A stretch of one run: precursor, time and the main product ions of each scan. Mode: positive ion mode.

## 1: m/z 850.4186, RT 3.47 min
301.1176; 100 | 532.3015; 34 | 302.1227; 32 | 213.1587; 28 | 201.0895; 27 | 320.1494; 25 | 185.1677; 21 | 413.2368; 20 | 255.1132; 17 | 460.2502; 17 | 173.0974; 15 | 284.2029; 14 | 448.2538; 13 | 213.1331; 12 | 231.0984; 12 | 285.2032; 11 | 133.0994; 11 | 185.1365; 10 | 478.2503; 9 | 249.1078; 9 | 335.2382; 8 | 533.2344; 8 | 303.1031; 8 | 171.1115; 7 | 532.2244; 7 | 283.1239; 7 | 255.0629; 7 | 413.1744; 7 | 284.1096; 7 | 514.2872; 7 | 208.0695; 6 | 494.2591; 6 | 533.2897; 6 | 314.1586; 6 | 323.2430; 6 | 494.2153; 6

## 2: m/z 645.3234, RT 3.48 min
187.1077; 100 | 342.1491; 15 | 188.1092; 12 | 360.1582; 11 | 259.1060; 10 | 173.1278; 9 | 231.1135; 9 | 314.1479; 6 | 413.2114; 6 | 216.1012; 5 | 255.1197; 5 | 342.0922; 5 | 260.1193; 4 | 301.1055; 4 | 302.1300; 3 | 157.1046; 3 | 211.1395; 3 | 414.2239; 3 | 343.1490; 3 | 442.2131; 3 | 361.1444; 3 | 201.1261; 3 | 171.0718; 3 | 215.1505; 3 | 241.1042; 3 | 387.1469; 3 | 325.1811; 3 | 441.1936; 3 | 361.1227; 3 | 286.1645; 3 | 129.1043; 3 | 287.1399; 3 | 185.1361; 3 | 432.2463; 3 | 245.0786; 2 | 283.1141; 2

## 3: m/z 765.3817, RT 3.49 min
205.0658; 100 | 280.0953; 98 | 539.2086; 76 | 765.3790; 68 | 438.1637; 64 | 227.1767; 64 | 306.1118; 49 | 337.1160; 44 | 185.0964; 40 | 199.1815; 39 | 216.1020; 34 | 273.1191; 32 | 407.1588; 32 | 460.2530; 28 | 374.1667; 26 | 540.2096; 25 | 411.2655; 24 | 203.1043; 22 | 242.1146; 21 | 328.2265; 21 | 260.1216; 18 | 421.1409; 17 | 475.2227; 17 | 475.1500; 16 | 310.2036; 16 | 282.1018; 16 | 338.1206; 16 | 747.3389; 16 | 634.3270; 15 | 133.0676; 14 | 188.0375; 14 | 439.1668; 14 | 701.3773; 14 | 124.0437; 13 | 320.0984; 13 | 198.0876; 13

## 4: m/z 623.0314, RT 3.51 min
540.0047; 100 | 623.0327; 99 | 477.9900; 34 | 558.0181; 34 | 393.9698; 23 | 475.9910; 21 | 455.9893; 17 | 415.9715; 14 | 413.9767; 13 | 541.0091; 12 | 331.9544; 11 | 351.9597; 10 | 289.9431; 6 | 457.9814; 6 | 290.9265; 5 | 478.9900; 5 | 255.1157; 5 | 353.9539; 4 | 477.9220; 4 | 329.9589; 4 | 395.9663; 4 | 311.9482; 4 | 291.9409; 4 | 333.9516; 4 | 274.9330; 3 | 287.9453; 3 | 352.9437; 3

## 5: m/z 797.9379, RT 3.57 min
478.2599; 100 | 460.2549; 91 | 496.2686; 70 | 532.2965; 60 | 335.2391; 53 | 514.2828; 47 | 462.2652; 42 | 479.2727; 36 | 480.2617; 25 | 461.2491; 24 | 533.2949; 20 | 497.2750; 20 | 515.2791; 20 | 337.2442; 15 | 336.2372; 15 | 505.2752; 13 | 498.2668; 13 | 516.2877; 13 | 536.2629; 11 | 554.2676; 11 | 481.2714; 11 | 498.2988; 10 | 463.2526; 10 | 253.1584; 8 | 353.2497; 8 | 460.1681; 8 | 227.1489; 8 | 492.2722; 7 | 208.0616; 6 | 460.1026; 6 | 354.2558; 6 | 338.2576; 6 | 126.0232; 6 | 514.1816; 5 | 538.2599; 5 | 378.1703; 5

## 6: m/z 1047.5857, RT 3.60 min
532.2927; 100 | 460.2503; 74 | 478.2580; 70 | 514.2800; 70 | 462.2664; 51 | 496.2727; 42 | 533.2977; 34 | 480.2751; 24 | 461.2525; 22 | 335.2321; 21 | 515.2883; 18 | 498.2826; 16 | 534.2942; 16 | 479.2631; 15 | 463.2664; 14 | 497.2735; 13 | 516.2924; 12 | 538.2839; 12 | 539.2795; 10 | 481.2803; 9 | 337.2492; 7 | 499.2849; 7 | 533.2254; 6 | 353.2500; 6 | 464.2615; 4 | 517.2950; 4 | 336.2261; 4 | 482.2728; 4 | 514.1956; 4 | 535.2983; 3 | 520.2579; 3 | 378.1774; 3 | 250.0788; 3 | 478.1472; 3 | 353.2227; 3 | 540.2812; 3

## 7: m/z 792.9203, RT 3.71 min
462.2649; 100 | 480.2751; 31 | 463.2683; 29 | 337.2510; 19 | 498.2871; 16 | 500.2129; 14 | 481.2806; 9 | 516.2971; 9 | 464.2691; 8 | 208.0648; 7 | 554.2449; 6 | 338.2551; 5 | 518.2255; 5 | 499.2898; 5 | 501.2184; 4 | 319.2402; 4 | 482.2760; 3 | 465.2679; 2 | 517.3047; 2 | 536.2400; 2

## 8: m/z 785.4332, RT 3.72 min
462.2650; 100 | 480.2763; 32 | 463.2692; 30 | 337.2514; 21 | 498.2863; 16 | 484.2361; 12 | 481.2790; 12 | 516.2982; 10 | 464.2654; 9 | 208.0646; 7 | 485.2391; 5 | 338.2547; 5 | 538.2768; 5 | 499.2897; 5 | 520.2599; 4 | 482.2767; 3 | 502.2433; 3 | 517.2980; 3 | 486.2308; 3 | 319.2443; 3 | 465.2701; 2 | 539.2813; 2 | 126.0237; 2

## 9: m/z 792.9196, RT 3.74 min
462.2650; 100 | 480.2757; 30 | 463.2689; 29 | 337.2511; 22 | 500.2106; 16 | 498.2844; 15 | 464.2660; 10 | 481.2791; 10 | 208.0645; 8 | 516.2994; 7 | 554.2432; 6 | 338.2552; 6 | 518.2218; 6 | 501.2169; 5 | 499.2871; 3 | 319.2433; 3 | 482.2727; 3 | 519.2232; 3 | 536.2343; 2 | 517.3057; 2 | 227.1452; 2

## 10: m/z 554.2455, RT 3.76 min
554.2460; 100 | 536.2310; 14 | 518.2179; 7 | 537.2325; 5 | 462.2650; 5 | 209.1347; 5 | 145.1034; 3 | 521.2438; 3 | 319.2412; 3 | 129.0992; 3 | 337.2513; 3 | 215.1344; 3 | 504.2234; 3 | 266.0263; 3 | 282.2357; 2 | 227.1237; 2 | 520.2404; 2 | 208.0672; 2 | 199.1544; 2 | 315.1632; 2 | 463.2862; 2 | 484.2511; 2 | 217.1034; 2 | 157.1203; 2 | 197.1554; 2 | 179.1238; 2 | 244.1265; 2

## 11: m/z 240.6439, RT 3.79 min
126.0242; 100 | 159.1185; 21 | 108.0125; 16 | 213.1666; 13 | 145.1028; 13 | 185.1326; 12 | 157.1036; 10 | 147.1221; 9 | 119.0893; 8 | 225.1590; 8 | 199.1430; 8 | 173.1337; 8 | 161.1376; 8 | 237.1659; 7 | 105.0699; 7 | 131.0871; 7 | 143.0886; 7 | 171.1175; 7 | 211.1506; 6 | 169.1044; 6 | 141.0755; 6 | 197.1342; 6 | 128.0180; 5 | 127.0224; 5 | 109.1052; 5 | 201.1628; 5 | 227.1790; 5 | 133.1019; 5 | 181.0946; 5 | 195.1159; 5 | 209.1313; 5 | 117.0735; 4 | 238.1671; 4 | 95.0941; 4 | 107.0874; 4 | 187.1492; 4

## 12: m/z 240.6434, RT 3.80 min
126.0246; 100 | 159.1160; 20 | 145.1034; 19 | 199.1492; 17 | 197.1351; 14 | 108.0149; 12 | 157.1031; 11 | 143.0855; 11 | 201.1643; 10 | 225.1632; 10 | 195.1172; 9 | 213.1614; 9 | 211.1479; 9 | 171.1148; 9 | 161.1314; 8 | 185.1376; 7 | 147.1199; 7 | 227.1822; 7 | 209.1308; 7 | 105.0704; 7 | 237.1676; 7 | 183.1135; 7 | 119.0881; 7 | 131.0869; 7 | 169.1019; 6 | 173.1372; 6 | 160.1234; 6 | 223.1487; 5 | 133.1040; 5 | 187.1504; 5 | 214.1684; 5 | 208.0651; 4 | 226.1672; 4 | 128.0213; 4 | 198.1350; 4 | 127.0294; 4

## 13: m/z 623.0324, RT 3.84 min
540.0045; 100 | 623.0315; 93 | 477.9890; 39 | 558.0162; 34 | 393.9693; 24 | 475.9904; 22 | 455.9876; 21 | 331.9531; 13 | 413.9798; 13 | 415.9727; 12 | 541.0081; 10 | 351.9565; 8 | 289.9422; 8 | 457.9865; 8 | 373.9673; 7 | 478.9808; 6 | 290.9283; 6 | 287.9470; 6 | 329.9585; 5 | 204.9722; 4 | 395.9700; 4 | 333.9489; 4 | 559.0181; 4 | 353.9541; 4 | 311.9408; 4 | 125.9964; 4 | 414.9559; 3

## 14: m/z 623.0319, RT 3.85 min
540.0065; 100 | 623.0325; 85 | 477.9914; 36 | 558.0176; 33 | 393.9678; 26 | 475.9922; 24 | 455.9860; 24 | 415.9716; 16 | 413.9779; 14 | 331.9538; 12 | 541.0063; 12 | 351.9575; 11 | 457.9857; 7 | 289.9428; 7 | 329.9573; 7 | 287.9444; 7 | 290.9280; 6 | 353.9541; 6 | 395.9661; 5 | 478.9824; 5 | 291.9327; 5 | 269.9390; 5 | 373.9596; 4 | 559.0214; 4 | 349.9692; 4 | 354.9392; 4 | 311.9460; 4 | 414.9626; 4 | 333.9493; 3 | 125.9928; 3 | 476.9918; 3 | 292.9275; 3 | 168.0042; 3 | 352.9450; 3 | 204.9780; 3 | 456.9864; 3

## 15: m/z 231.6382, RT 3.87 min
126.0243; 100 | 108.0142; 46 | 145.0991; 27 | 213.1635; 22 | 171.1199; 20 | 199.1476; 19 | 159.1185; 19 | 131.0876; 18 | 185.1298; 18 | 201.1634; 16 | 128.0196; 15 | 143.0884; 15 | 121.1049; 15 | 209.1324; 13 | 157.1005; 12 | 215.1844; 12 | 227.1831; 11 | 168.1017; 11 | 228.1821; 10 | 119.0886; 10 | 144.0913; 10 | 196.1312; 10 | 105.0687; 9 | 187.1446; 9 | 225.1698; 9 | 128.0637; 8 | 227.1487; 8 | 213.1238; 8 | 195.1232; 8 | 198.1319; 7 | 180.1028; 7 | 109.1121; 7 | 147.0961; 7 | 197.1325; 7 | 211.1429; 7 | 229.1638; 7

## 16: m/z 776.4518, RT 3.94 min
462.2655; 100 | 480.2759; 45 | 463.2690; 31 | 498.2863; 27 | 337.2514; 20 | 516.2975; 16 | 481.2793; 15 | 464.2669; 9 | 499.2904; 8 | 208.0652; 6 | 517.3011; 5 | 338.2552; 5 | 482.2778; 4 | 500.2892; 3 | 319.2414; 3

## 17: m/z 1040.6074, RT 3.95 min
516.2979; 100 | 538.2803; 98 | 462.2664; 90 | 498.2857; 83 | 480.2769; 76 | 1031.5917; 50 | 539.2847; 31 | 1032.5955; 30 | 499.2932; 30 | 517.2958; 26 | 463.2712; 24 | 481.2784; 24 | 518.2997; 17 | 1033.6051; 14 | 464.2657; 13 | 500.2852; 12 | 482.2748; 11 | 520.2743; 10 | 540.2830; 9 | 1031.4828; 8 | 465.2660; 8 | 337.2465; 8 | 516.2088; 7 | 519.3061; 6 | 1033.5249; 6 | 1036.5959; 5 | 538.1505; 4 | 1031.4039; 4 | 1013.6015; 4 | 1034.5999; 4 | 483.2774; 4 | 1037.6088; 4 | 466.2724; 4 | 533.3251; 4 | 501.2861; 4 | 532.2965; 3

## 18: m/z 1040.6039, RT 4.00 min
516.2982; 100 | 538.2802; 96 | 498.2900; 75 | 462.2666; 75 | 480.2761; 65 | 1031.5936; 54 | 539.2867; 32 | 463.2699; 27 | 517.2989; 27 | 1032.5936; 24 | 481.2821; 22 | 499.2906; 19 | 464.2689; 15 | 518.2990; 15 | 1033.6002; 14 | 482.2785; 12 | 520.2673; 11 | 500.2895; 10 | 540.2872; 8 | 337.2500; 7 | 519.3051; 5 | 1033.5413; 5 | 501.2898; 5 | 465.2740; 5 | 1034.6041; 5 | 1036.6005; 4 | 1013.5891; 4 | 498.2085; 4 | 533.3189; 4 | 1031.4388; 4 | 483.2786; 4 | 521.2771; 3 | 1035.5707; 3 | 532.2941; 3 | 502.2955; 3 | 480.1498; 3

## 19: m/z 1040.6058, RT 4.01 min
516.2992; 100 | 538.2802; 97 | 462.2657; 85 | 480.2762; 71 | 498.2891; 63 | 1031.5969; 38 | 517.3030; 31 | 539.2845; 28 | 463.2690; 25 | 1032.6030; 24 | 499.2925; 22 | 481.2796; 21 | 1033.5950; 13 | 464.2689; 11 | 500.2913; 10 | 482.2764; 10 | 518.3002; 10 | 540.2876; 9 | 520.2734; 9 | 337.2488; 7 | 465.2693; 5 | 501.2877; 4 | 532.2954; 4 | 519.3082; 4 | 533.2974; 4 | 1013.5768; 4 | 1034.5793; 4 | 533.3248; 3 | 483.2805; 3 | 1036.5994; 3 | 466.2668; 3 | 538.1374; 2 | 413.2670; 2 | 1035.5854; 2 | 502.2678; 2 | 484.2858; 2

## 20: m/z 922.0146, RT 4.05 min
922.0198; 100 | 462.2682; 21 | 463.2732; 10 | 337.2611; 6 | 337.2376; 5 | 208.0652; 4 | 677.9647; 3 | 480.2831; 3 | 790.0031; 3 | 516.2877; 2 | 408.2224; 2 | 337.2057; 2 | 498.2543; 2 | 146.0624; 2 | 126.0228; 2 | 338.2516; 2 | 565.9672; 2 | 301.1241; 2 | 498.2982; 2 | 883.7487; 2 | 257.1644; 2 | 339.1100; 2 | 337.1834; 2 | 368.1431; 2

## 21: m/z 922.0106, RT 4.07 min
922.0109; 100 | 462.2613; 14 | 463.2738; 8 | 789.9852; 5 | 480.2735; 5 | 337.2519; 4 | 498.2833; 3 | 677.9727; 3 | 208.0575; 3 | 208.0285; 3 | 194.1200; 3 | 602.3170; 2 | 338.2682; 2 | 480.2375; 2 | 284.1791; 2 | 464.2752; 2 | 319.2226; 2 | 373.1458; 2 | 405.2309; 2 | 410.1255; 2 | 494.1868; 2 | 441.1815; 2 | 580.1922; 2

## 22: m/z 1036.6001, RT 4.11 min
462.2654; 100 | 463.2694; 69 | 480.2762; 42 | 464.2659; 29 | 516.2979; 29 | 498.2870; 29 | 481.2796; 29 | 517.3008; 21 | 499.2903; 21 | 337.2519; 19 | 482.2773; 12 | 518.2990; 11 | 338.2540; 10 | 500.2885; 10 | 208.0642; 8 | 465.2672; 7 | 1032.6006; 5 | 1033.5950; 5 | 483.2789; 3 | 519.2992; 3 | 1031.5963; 2 | 501.2904; 2

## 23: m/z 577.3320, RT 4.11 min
577.3283; 100 | 215.1389; 88 | 462.2607; 82 | 337.2524; 71 | 120.0831; 35 | 208.0645; 34 | 319.2397; 29 | 463.2747; 29 | 452.3082; 27 | 227.1429; 26 | 213.1575; 25 | 338.2507; 24 | 185.1616; 19 | 199.1481; 18 | 480.2788; 15 | 138.0284; 13 | 227.1839; 13 | 209.1339; 12 | 126.0236; 11 | 463.2271; 11 | 185.1349; 11 | 239.1857; 10 | 203.0629; 10 | 216.1425; 10 | 274.1041; 9 | 350.1327; 9 | 352.1362; 9 | 520.2538; 9 | 338.2119; 8 | 199.1089; 8 | 481.2543; 8 | 186.0758; 7 | 251.1798; 7 | 276.1002; 7 | 310.2216; 7 | 441.2388; 7

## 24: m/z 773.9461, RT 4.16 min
462.2654; 100 | 480.2764; 50 | 463.2690; 29 | 498.2871; 27 | 516.2974; 22 | 337.2511; 21 | 481.2800; 15 | 499.2881; 9 | 464.2682; 8 | 208.0641; 8 | 517.3004; 7 | 338.2560; 5 | 482.2781; 4 | 319.2412; 3 | 500.2859; 2 | 126.0246; 2

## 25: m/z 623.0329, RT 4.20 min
540.0060; 100 | 623.0315; 91 | 477.9885; 39 | 558.0170; 31 | 393.9708; 23 | 475.9919; 20 | 455.9868; 18 | 415.9714; 14 | 413.9767; 13 | 331.9548; 12 | 541.0068; 11 | 289.9446; 9 | 351.9594; 8 | 457.9808; 6 | 287.9472; 5 | 478.9907; 5 | 395.9651; 5 | 125.9933; 5 | 269.9388; 4 | 559.0215; 4 | 353.9579; 4 | 329.9592; 4 | 290.9281; 4 | 333.9503; 4 | 391.9734; 4 | 291.9420; 4 | 311.9484; 4 | 373.9600; 4

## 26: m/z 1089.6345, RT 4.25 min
518.2929; 100 | 536.3039; 81 | 520.3065; 61 | 500.2831; 46 | 519.2968; 36 | 537.3067; 36 | 502.2941; 35 | 572.3267; 30 | 462.2659; 28 | 554.3132; 26 | 538.3136; 23 | 521.3060; 22 | 574.3441; 21 | 501.2849; 19 | 516.3031; 13 | 464.2759; 13 | 532.3059; 13 | 534.2966; 11 | 480.2788; 11 | 503.2958; 11 | 573.3269; 11 | 519.2465; 9 | 555.3178; 9 | 498.2875; 8 | 556.3209; 7 | 337.2484; 7 | 588.3279; 7 | 575.3282; 6 | 552.2922; 6 | 463.2513; 6 | 522.3021; 6 | 533.3131; 5 | 535.2960; 5 | 415.3236; 5 | 535.3185; 5 | 539.3217; 5

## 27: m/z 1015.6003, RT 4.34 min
462.2662; 100 | 464.2788; 71 | 480.2768; 37 | 463.2684; 27 | 498.2867; 26 | 465.2852; 25 | 516.2958; 17 | 337.2515; 15 | 482.2915; 14 | 522.2858; 13 | 481.2791; 10 | 466.2835; 8 | 499.2941; 7 | 517.3052; 6 | 523.2919; 5 | 500.2963; 5 | 208.0647; 5 | 486.2629; 4 | 338.2574; 4 | 504.2777; 4 | 483.2958; 4 | 524.2930; 3 | 339.2663; 3 | 965.5070; 2 | 538.2849; 2

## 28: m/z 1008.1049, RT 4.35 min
464.2819; 100 | 482.2912; 43 | 522.2852; 38 | 465.2842; 31 | 462.2658; 21 | 516.2975; 20 | 498.2879; 20 | 480.2788; 18 | 500.3012; 17 | 466.2829; 15 | 483.2942; 13 | 999.6037; 10 | 523.2924; 10 | 1000.6065; 7 | 517.3022; 6 | 499.2882; 6 | 463.2713; 6 | 501.3073; 6 | 481.2764; 5 | 467.2818; 5 | 504.2703; 5 | 484.2905; 4 | 468.2867; 3 | 1001.6089; 3 | 524.2842; 2 | 502.3084; 2

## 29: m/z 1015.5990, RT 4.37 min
462.2668; 100 | 464.2804; 83 | 480.2765; 36 | 463.2691; 29 | 465.2845; 25 | 498.2885; 25 | 516.2990; 16 | 522.2844; 15 | 337.2514; 15 | 482.2887; 15 | 481.2818; 12 | 466.2858; 10 | 523.2859; 8 | 499.2910; 6 | 500.2979; 6 | 208.0646; 6 | 504.2777; 5 | 517.3031; 5 | 483.2964; 4 | 486.2662; 4 | 338.2553; 4 | 965.5075; 3 | 339.2670; 3 | 524.2913; 3 | 201.1657; 3 | 505.2833; 3 | 538.2762; 2 | 487.2693; 2

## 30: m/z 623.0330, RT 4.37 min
623.0308; 100 | 540.0049; 96 | 477.9887; 37 | 558.0190; 31 | 475.9926; 23 | 393.9716; 22 | 455.9878; 17 | 415.9710; 15 | 413.9769; 13 | 541.0074; 12 | 331.9524; 10 | 351.9591; 9 | 457.9807; 6 | 289.9414; 6 | 287.9473; 5 | 353.9572; 5 | 559.0258; 5 | 478.9917; 4 | 333.9492; 4 | 290.9285; 4 | 269.9386; 4 | 291.9389; 4 | 395.9622; 4 | 373.9649; 4

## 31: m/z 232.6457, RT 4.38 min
126.0238; 100 | 161.1355; 22 | 147.1163; 20 | 108.0150; 18 | 133.1029; 17 | 119.0897; 16 | 173.1320; 16 | 159.1176; 15 | 131.0849; 14 | 145.1041; 13 | 105.0709; 11 | 107.0843; 11 | 201.1653; 11 | 135.1169; 11 | 128.0209; 9 | 169.1025; 8 | 163.1472; 8 | 175.1487; 7 | 199.1519; 7 | 171.1137; 7 | 121.1047; 7 | 149.1349; 7 | 177.1306; 7 | 211.1484; 7 | 95.0884; 6 | 143.0895; 6 | 109.1022; 5 | 213.1648; 5 | 187.1490; 5 | 155.0915; 5 | 117.0731; 4 | 175.1161; 4 | 197.1350; 4 | 162.1322; 4 | 127.0258; 4 | 129.0709; 4

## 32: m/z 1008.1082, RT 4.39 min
464.2817; 100 | 482.2926; 42 | 522.2836; 37 | 465.2849; 29 | 462.2671; 18 | 516.2983; 17 | 500.3041; 16 | 498.2861; 16 | 480.2760; 15 | 483.2978; 13 | 466.2839; 12 | 523.2883; 12 | 999.6069; 10 | 463.2683; 5 | 501.3114; 5 | 499.2908; 5 | 1000.6085; 5 | 484.2928; 5 | 517.3000; 5 | 467.2785; 5 | 504.2723; 4 | 481.2817; 4 | 524.2816; 3 | 502.3064; 3 | 1001.6078; 3 | 468.2837; 2

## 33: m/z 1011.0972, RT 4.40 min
464.2811; 100 | 522.2856; 44 | 482.2914; 43 | 462.2665; 31 | 465.2853; 30 | 498.2896; 26 | 516.2974; 26 | 480.2759; 24 | 500.3018; 17 | 483.2950; 13 | 523.2883; 13 | 466.2854; 9 | 999.6089; 9 | 1000.6120; 7 | 463.2655; 6 | 499.2935; 6 | 517.3000; 6 | 501.3022; 5 | 524.2892; 5 | 481.2802; 5 | 504.2773; 4 | 484.2905; 4 | 1001.6077; 3 | 518.3039; 3 | 337.2471; 2

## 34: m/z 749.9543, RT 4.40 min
464.2817; 100 | 465.2845; 30 | 482.2923; 11 | 466.2820; 9 | 339.2682; 4 | 483.2959; 4 | 500.3054; 3 | 208.0640; 2 | 467.2845; 2 | 201.1648; 2

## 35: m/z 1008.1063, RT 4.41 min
464.2818; 100 | 522.2850; 44 | 482.2909; 40 | 465.2854; 31 | 498.2896; 18 | 500.3026; 18 | 462.2666; 17 | 516.2984; 16 | 523.2885; 14 | 480.2792; 14 | 466.2836; 13 | 483.2969; 13 | 999.5975; 9 | 504.2721; 6 | 467.2839; 6 | 1000.6086; 6 | 501.3057; 6 | 463.2701; 5 | 484.2932; 5 | 481.2788; 5 | 517.2952; 4 | 524.2878; 4 | 499.2875; 4 | 468.2901; 3 | 1001.6190; 2 | 486.2626; 2

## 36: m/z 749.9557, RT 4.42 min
464.2818; 100 | 465.2845; 29 | 482.2911; 11 | 466.2843; 9 | 339.2685; 3 | 483.2951; 3 | 500.3013; 2 | 208.0661; 2

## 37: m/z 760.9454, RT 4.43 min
464.2809; 100 | 522.2842; 38 | 465.2842; 30 | 504.2728; 19 | 462.2686; 17 | 486.2645; 15 | 482.2920; 13 | 523.2852; 10 | 466.2841; 8 | 480.2808; 6 | 463.2673; 6 | 487.2656; 5 | 339.2651; 4 | 505.2769; 4 | 337.2516; 4 | 500.3021; 4 | 483.2953; 4 | 524.2874; 4 | 498.2852; 3 | 481.2788; 3 | 148.0086; 3 | 488.2686; 2 | 467.2824; 2

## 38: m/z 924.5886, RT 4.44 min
464.2810; 100 | 465.2844; 28 | 482.2910; 13 | 466.2821; 8 | 483.2965; 3 | 500.3015; 3 | 339.2670; 3 | 353.2470; 2

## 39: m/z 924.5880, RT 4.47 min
464.2813; 100 | 465.2847; 28 | 482.2918; 12 | 371.2565; 10 | 353.2455; 9 | 466.2822; 8 | 483.2948; 3 | 339.2674; 3 | 500.3010; 3 | 372.2601; 3 | 354.2514; 2

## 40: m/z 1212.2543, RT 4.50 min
464.2836; 100 | 482.2920; 83 | 500.3033; 56 | 999.6069; 42 | 465.2863; 30 | 1000.6093; 28 | 483.2954; 22 | 501.3087; 16 | 1001.6157; 11 | 924.5852; 9 | 466.2814; 8 | 484.2937; 8 | 371.2573; 7 | 502.3046; 6 | 425.2946; 5 | 1002.6078; 5 | 925.5809; 5 | 389.2742; 3 | 353.2438; 3 | 981.5950; 3 | 982.5929; 2 | 485.2957; 2 | 906.5793; 2 | 926.6021; 2

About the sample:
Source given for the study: animalia
Mass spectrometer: maXis
Preparation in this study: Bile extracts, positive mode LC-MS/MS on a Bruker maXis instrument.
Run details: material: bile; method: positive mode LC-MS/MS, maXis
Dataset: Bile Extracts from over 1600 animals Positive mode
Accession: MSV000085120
